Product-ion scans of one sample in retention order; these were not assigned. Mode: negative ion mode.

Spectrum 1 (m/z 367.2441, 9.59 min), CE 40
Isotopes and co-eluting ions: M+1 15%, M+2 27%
301.7954, 1000;
243.9691, 722;
246.8804, 692;
260.8758, 689

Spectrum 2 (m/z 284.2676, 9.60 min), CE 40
284.2674, 1000;
68.9878, 40;
52.9852, 38

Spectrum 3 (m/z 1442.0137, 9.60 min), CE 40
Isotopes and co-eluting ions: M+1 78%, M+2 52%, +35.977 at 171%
1442.0098, 1000;
281.2487, 917;
152.9950, 594;
267.2334, 370;
685.4796, 241;
699.4935, 230;
301.8016, 218;
417.2403, 183;
253.2173, 150;
295.2646, 145;
821.4686, 82;
403.2287, 81;
671.4712, 74;
713.5063, 66

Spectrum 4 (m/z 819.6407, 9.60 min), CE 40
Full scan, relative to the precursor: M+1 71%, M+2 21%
627.5215, 1000;
759.6125, 393;
216.1787, 213;
508.3810, 212

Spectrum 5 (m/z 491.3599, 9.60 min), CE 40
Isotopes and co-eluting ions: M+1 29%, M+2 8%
301.8035, 1000;
231.1319, 558;
215.7730, 543;
440.6566, 524;
187.8828, 510;
166.0742, 419

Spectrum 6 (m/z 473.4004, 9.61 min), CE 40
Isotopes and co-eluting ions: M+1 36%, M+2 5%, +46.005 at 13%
473.3997, 1000;
301.8033, 93;
301.7698, 62;
276.1108, 54;
51.9082, 44

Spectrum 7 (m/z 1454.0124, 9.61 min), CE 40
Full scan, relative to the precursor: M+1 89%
281.2486, 1000;
1454.0109, 891;
152.9947, 488;
279.2330, 365;
697.4823, 335;
699.4985, 320;
417.2412, 170;
415.2253, 81;
253.2172, 49;
435.2504, 38;
307.2635, 35;
753.5073, 31;
835.4909, 30;
833.4758, 30

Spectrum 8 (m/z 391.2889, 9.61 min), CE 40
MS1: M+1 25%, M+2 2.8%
59.0125, 1000;
301.7951, 24

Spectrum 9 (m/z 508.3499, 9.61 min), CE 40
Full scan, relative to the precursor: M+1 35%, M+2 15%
301.7969, 1000;
61.9872, 329;
59.0126, 179;
63.3734, 117;
152.6093, 110;
213.6705, 108;
109.4105, 96;
125.5732, 96;
88.1757, 94

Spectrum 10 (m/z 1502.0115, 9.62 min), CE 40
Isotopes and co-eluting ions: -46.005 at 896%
281.2487, 1000;
152.9949, 406;
305.2487, 271;
282.2520, 211;
167.0004, 95;
254.9446, 94;
180.8993, 85;
306.2543, 82;
301.7831, 82;
989.1660, 80;
348.5932, 77;
1024.6611, 72;
310.9719, 69;
171.2453, 68

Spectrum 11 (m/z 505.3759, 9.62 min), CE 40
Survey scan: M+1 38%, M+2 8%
59.0126, 1000;
445.3544, 67;
301.8096, 46;
301.7714, 42;
291.7015, 24;
140.9504, 24;
331.2647, 23;
295.2467, 22

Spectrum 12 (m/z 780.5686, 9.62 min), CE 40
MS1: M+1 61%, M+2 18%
61.9871, 1000;
301.7889, 80;
470.7946, 63;
565.0457, 57;
104.9966, 56;
428.7681, 50;
163.0624, 49;
183.0968, 48

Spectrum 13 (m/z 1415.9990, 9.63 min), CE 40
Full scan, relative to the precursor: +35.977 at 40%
281.2485, 1000;
152.9948, 943;
301.7873, 734;
253.2183, 512;
255.2333, 410;
267.2338, 287;
269.2500, 274;
282.2537, 241;
241.2177, 190;
270.2540, 168;
700.5007, 158;
686.4859, 158;
688.5027, 153;
254.2208, 143

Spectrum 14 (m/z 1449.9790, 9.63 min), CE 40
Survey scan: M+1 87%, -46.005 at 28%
1449.9772, 1000;
281.2488, 465;
152.9948, 201;
253.2172, 200;
301.7918, 159;
255.2325, 44;
161.1069, 39;
857.4685, 39;
254.9432, 37;
161.1211, 33;
829.4404, 28;
279.2332, 27;
720.5049, 20;
731.6342, 20

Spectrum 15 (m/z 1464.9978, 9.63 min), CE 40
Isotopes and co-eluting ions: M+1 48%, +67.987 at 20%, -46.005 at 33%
1464.9980, 1000;
281.2487, 455;
152.9951, 201;
267.2331, 164;
282.2517, 120;
253.2178, 106;
301.7948, 98;
295.2652, 48;
858.4933, 43;
417.9410, 33

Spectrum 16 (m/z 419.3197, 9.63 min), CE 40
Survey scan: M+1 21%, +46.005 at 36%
59.0127, 1000;
301.7840, 788;
376.6912, 661;
67.9878, 517;
56.9504, 500

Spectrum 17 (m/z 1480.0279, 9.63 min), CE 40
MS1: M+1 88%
281.2486, 1000;
1480.0258, 974;
152.9949, 477;
699.4983, 325;
723.4973, 298;
305.2486, 261;
417.2403, 165;
441.2420, 77;
301.7788, 73;
279.2319, 64;
307.2646, 42;
859.4891, 39;
697.4800, 38;
435.2512, 37

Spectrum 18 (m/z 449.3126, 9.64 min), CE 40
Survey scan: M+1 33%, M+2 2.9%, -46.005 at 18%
301.7932, 1000;
130.1466, 741;
154.9507, 710;
66.9558, 693;
106.8472, 637

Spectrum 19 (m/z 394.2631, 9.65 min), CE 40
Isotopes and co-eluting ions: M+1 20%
61.9871, 1000;
301.7733, 185;
59.0127, 152;
360.7600, 148;
170.0118, 129;
210.1046, 128;
98.9875, 126;
104.1184, 126;
152.9797, 124

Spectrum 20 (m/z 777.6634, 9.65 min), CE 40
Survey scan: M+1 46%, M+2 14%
301.7764, 1000;
627.5207, 697;
301.8154, 602;
137.9353, 366;
131.9674, 334;
315.2394, 296

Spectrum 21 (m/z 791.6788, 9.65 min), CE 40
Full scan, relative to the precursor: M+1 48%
59.0125, 1000;
301.7999, 76;
447.3970, 62;
548.6462, 59;
67.9466, 58

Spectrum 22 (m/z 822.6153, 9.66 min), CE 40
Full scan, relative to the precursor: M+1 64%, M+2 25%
61.9871, 1000;
301.7904, 62;
809.0657, 24;
509.4290, 23;
304.8024, 22;
77.9045, 22;
316.9118, 22;
293.9408, 22;
213.1722, 21

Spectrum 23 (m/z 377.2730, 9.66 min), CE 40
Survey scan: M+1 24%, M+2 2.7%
301.8073, 1000;
288.6959, 842;
278.0953, 746;
99.0686, 690;
86.0205, 651

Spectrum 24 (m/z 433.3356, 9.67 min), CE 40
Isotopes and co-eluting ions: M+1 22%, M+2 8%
59.0126, 1000;
301.7961, 646;
390.3932, 157;
145.8121, 153;
307.3184, 138

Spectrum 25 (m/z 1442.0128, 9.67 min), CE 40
281.2488, 1000;
1442.0114, 943;
152.9949, 512;
267.2331, 376;
699.4969, 308;
685.4826, 288;
417.2411, 176;
253.2178, 121;
403.2256, 74;
295.2646, 72;
671.4647, 66;
713.5141, 55;
389.2100, 31;
435.2531, 30

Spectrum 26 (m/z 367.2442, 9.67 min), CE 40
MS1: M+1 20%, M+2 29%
224.8562, 1000;
301.7839, 867;
105.2661, 808;
72.3625, 723;
50.3801, 644

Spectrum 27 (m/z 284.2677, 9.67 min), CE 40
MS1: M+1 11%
284.2676, 1000;
164.9706, 52;
244.1369, 51;
65.0506, 50;
60.9292, 47;
72.0520, 46

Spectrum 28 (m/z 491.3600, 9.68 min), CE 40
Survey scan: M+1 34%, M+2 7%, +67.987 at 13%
301.7784, 1000;
301.8129, 677;
190.9888, 486;
302.2525, 475;
221.8383, 468

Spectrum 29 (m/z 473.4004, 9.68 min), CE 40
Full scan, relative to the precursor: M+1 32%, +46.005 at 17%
473.3993, 1000;
301.8089, 101;
61.9872, 83;
301.7739, 68

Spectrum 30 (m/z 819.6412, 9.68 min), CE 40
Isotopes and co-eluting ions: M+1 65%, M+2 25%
627.5191, 1000;
759.6172, 476;
301.7781, 221;
537.9929, 180;
540.4770, 161;
697.7297, 149;
176.1749, 140

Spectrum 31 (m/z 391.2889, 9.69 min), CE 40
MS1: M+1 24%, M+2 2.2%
59.0125, 1000;
301.8035, 77;
331.2682, 27

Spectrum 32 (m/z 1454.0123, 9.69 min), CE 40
281.2487, 1000;
1454.0126, 896;
152.9948, 504;
279.2326, 366;
699.4987, 270;
697.4835, 259;
417.2423, 137;
301.7907, 63;
415.2244, 55;
253.2169, 50;
307.2655, 38;
435.2518, 31;
725.5206, 29;
835.4921, 27

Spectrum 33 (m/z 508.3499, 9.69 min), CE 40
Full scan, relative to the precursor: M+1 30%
61.9871, 1000;
301.8041, 425;
301.7712, 376;
295.2712, 315;
301.6998, 298;
430.3803, 295;
228.2515, 278

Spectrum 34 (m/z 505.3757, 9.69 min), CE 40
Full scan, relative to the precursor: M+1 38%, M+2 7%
59.0125, 1000;
301.7757, 174;
445.3533, 84;
301.8178, 74;
307.8292, 26;
316.0468, 25

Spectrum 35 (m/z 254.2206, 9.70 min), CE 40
254.2206, 1000;
60.9704, 60;
239.0724, 60;
51.0374, 55

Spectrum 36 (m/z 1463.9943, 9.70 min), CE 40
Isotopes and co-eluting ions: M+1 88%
1463.9910, 1000;
281.2485, 582;
267.2327, 236;
152.9949, 189;
301.7727, 92;
253.2175, 75;
301.8164, 55;
843.4550, 39;
254.9441, 38;
295.2643, 35;
267.2025, 31;
618.8098, 22;
857.4807, 21;
618.6909, 19

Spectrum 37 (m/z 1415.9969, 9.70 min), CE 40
1415.9988, 1000;
281.2488, 809;
152.9945, 572;
255.2335, 335;
267.2333, 242;
241.2164, 192;
699.5006, 188;
417.2409, 187;
685.4819, 186;
253.2183, 175;
673.4853, 163;
269.2476, 135;
659.4612, 108;
687.5062, 104

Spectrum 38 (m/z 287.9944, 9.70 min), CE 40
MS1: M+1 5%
59.0125, 1000;
203.9722, 85;
227.9726, 80;
101.0981, 54;
209.9719, 51

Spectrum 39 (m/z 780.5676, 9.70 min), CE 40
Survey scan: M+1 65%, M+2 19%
61.9871, 1000;
301.8030, 99;
326.7186, 67;
727.0997, 66;
135.1595, 61;
255.0884, 60;
111.9334, 56

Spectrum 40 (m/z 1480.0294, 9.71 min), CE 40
281.2484, 1000;
1480.0233, 945;
152.9950, 447;
699.4993, 338;
305.2488, 279;
723.4966, 261;
417.2426, 165;
441.2443, 78;
301.7828, 78;
435.2572, 44;
279.2350, 43;
859.4929, 38;
1138.3434, 30;
835.4888, 30

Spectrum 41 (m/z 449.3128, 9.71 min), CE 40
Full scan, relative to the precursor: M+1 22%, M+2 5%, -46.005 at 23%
301.7842, 1000;
168.1246, 815;
86.0196, 729;
92.0845, 725;
267.9740, 706;
142.0796, 706;
206.0359, 686

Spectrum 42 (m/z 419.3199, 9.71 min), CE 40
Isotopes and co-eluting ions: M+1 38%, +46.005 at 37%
59.0128, 1000;
301.7971, 578;
186.9278, 425;
58.0165, 364;
349.3863, 350;
200.9704, 348

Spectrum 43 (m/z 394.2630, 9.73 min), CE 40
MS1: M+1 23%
61.9871, 1000;
301.7813, 272;
312.1747, 261;
266.7565, 233;
218.9447, 226;
64.0271, 203;
59.0124, 185

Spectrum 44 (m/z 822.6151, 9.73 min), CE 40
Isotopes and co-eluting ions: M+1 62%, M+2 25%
61.9871, 1000;
301.7712, 161;
301.8148, 132;
129.9856, 42;
122.0081, 38;
182.1376, 37

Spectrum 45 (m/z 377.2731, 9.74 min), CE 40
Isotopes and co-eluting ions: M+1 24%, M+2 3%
301.7752, 1000;
328.8610, 843;
199.1078, 767;
194.2214, 720;
90.8774, 711;
82.8914, 697;
89.1046, 684

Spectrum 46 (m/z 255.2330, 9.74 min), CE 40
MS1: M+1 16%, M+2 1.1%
255.2328, 1000;
154.9465, 14

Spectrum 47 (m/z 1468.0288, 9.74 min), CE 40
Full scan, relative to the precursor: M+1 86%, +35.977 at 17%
1468.0205, 1000;
281.2481, 798;
152.9947, 434;
279.2338, 222;
417.2394, 192;
711.5006, 163;
713.5140, 128;
295.2647, 122;
267.2344, 114;
699.5065, 105;
293.2522, 81;
301.7947, 73;
479.1462, 70;
697.4805, 69

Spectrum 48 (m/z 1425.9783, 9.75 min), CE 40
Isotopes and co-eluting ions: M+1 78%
1425.9783, 1000;
255.2327, 728;
281.2487, 406;
152.9949, 259;
831.4577, 95;
254.9438, 58;
310.9689, 28;
301.8103, 26;
391.2255, 25;
301.7793, 24;
134.9839, 24;
730.0769, 22;
253.2144, 21;
431.3895, 19

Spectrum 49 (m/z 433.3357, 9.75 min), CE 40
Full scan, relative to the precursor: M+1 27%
59.0125, 1000;
203.8341, 133;
60.5701, 130;
53.8680, 117

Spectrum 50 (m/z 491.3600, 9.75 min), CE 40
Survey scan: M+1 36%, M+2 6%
301.7840, 1000;
181.0179, 379;
193.7836, 335;
188.8224, 320;
130.0228, 310

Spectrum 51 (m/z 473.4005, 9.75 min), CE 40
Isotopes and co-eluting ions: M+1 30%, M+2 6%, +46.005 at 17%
473.3997, 1000;
301.8078, 124;
61.9871, 49;
210.1512, 39

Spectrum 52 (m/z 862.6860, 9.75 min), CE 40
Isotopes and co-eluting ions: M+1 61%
219.0658, 1000;
862.6808, 789;
847.6533, 595;
301.7988, 508;
204.0428, 293;
542.9621, 258;
499.5931, 247;
249.0181, 232;
826.5121, 231;
615.0699, 224

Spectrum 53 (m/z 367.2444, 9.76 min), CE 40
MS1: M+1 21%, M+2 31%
301.7990, 1000;
154.4282, 637;
105.0892, 626;
68.7438, 582;
54.5526, 537

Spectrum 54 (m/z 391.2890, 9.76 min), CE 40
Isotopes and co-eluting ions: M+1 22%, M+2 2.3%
59.0125, 1000;
301.8098, 50;
301.7654, 31

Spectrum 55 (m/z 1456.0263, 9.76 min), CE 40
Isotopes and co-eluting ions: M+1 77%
281.2487, 1000;
1456.0262, 688;
699.4990, 402;
152.9949, 323;
417.2401, 133;
301.8091, 53;
755.5283, 31;
301.7655, 29;
282.2521, 29;
435.2530, 28;
835.4943, 26;
699.3613, 21

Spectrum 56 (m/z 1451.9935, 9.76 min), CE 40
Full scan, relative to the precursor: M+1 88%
1451.9913, 1000;
281.2489, 745;
255.2333, 324;
152.9949, 250;
301.7860, 93;
253.2168, 51;
831.4609, 39;
283.2630, 39;
254.9445, 36;
857.4753, 33;
134.9838, 29;
310.9693, 27;
214.9519, 21;
345.1255, 20

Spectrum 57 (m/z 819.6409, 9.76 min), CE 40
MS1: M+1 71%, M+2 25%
627.5207, 1000;
759.6174, 516;
301.7830, 226;
61.9871, 114;
503.5016, 107

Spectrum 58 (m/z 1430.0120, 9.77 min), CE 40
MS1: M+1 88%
281.2487, 1000;
1430.0112, 909;
255.2329, 522;
152.9950, 516;
699.4974, 330;
673.4818, 305;
417.2416, 171;
391.2265, 98;
253.2172, 58;
283.2645, 38;
809.4788, 33;
435.2513, 33;
158.8876, 31;
282.2524, 31

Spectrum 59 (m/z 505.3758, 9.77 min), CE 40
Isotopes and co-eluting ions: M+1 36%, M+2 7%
59.0125, 1000;
301.7840, 180;
445.3550, 87;
211.7947, 21

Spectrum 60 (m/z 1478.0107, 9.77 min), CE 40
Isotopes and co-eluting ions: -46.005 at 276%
1478.0106, 1000;
281.2485, 959;
152.9948, 243;
857.4736, 111;
281.2835, 47;
254.9442, 27;
309.2786, 24;
1137.3422, 22;
304.6888, 22;
240.0260, 22;
301.8071, 21;
310.9702, 21;
135.1150, 20

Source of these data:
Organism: Homo sapiens; Rickettsia parkeri
Acquired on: Thermo Q Exactive HF hybrid Orbitrap
Study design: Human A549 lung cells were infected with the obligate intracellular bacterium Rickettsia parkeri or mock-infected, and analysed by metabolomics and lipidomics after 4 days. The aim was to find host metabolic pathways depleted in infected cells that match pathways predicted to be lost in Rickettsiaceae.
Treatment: Rickettsia parkeri infection
Strain: A549
Material: A549 cells
Time: 4 days
Project: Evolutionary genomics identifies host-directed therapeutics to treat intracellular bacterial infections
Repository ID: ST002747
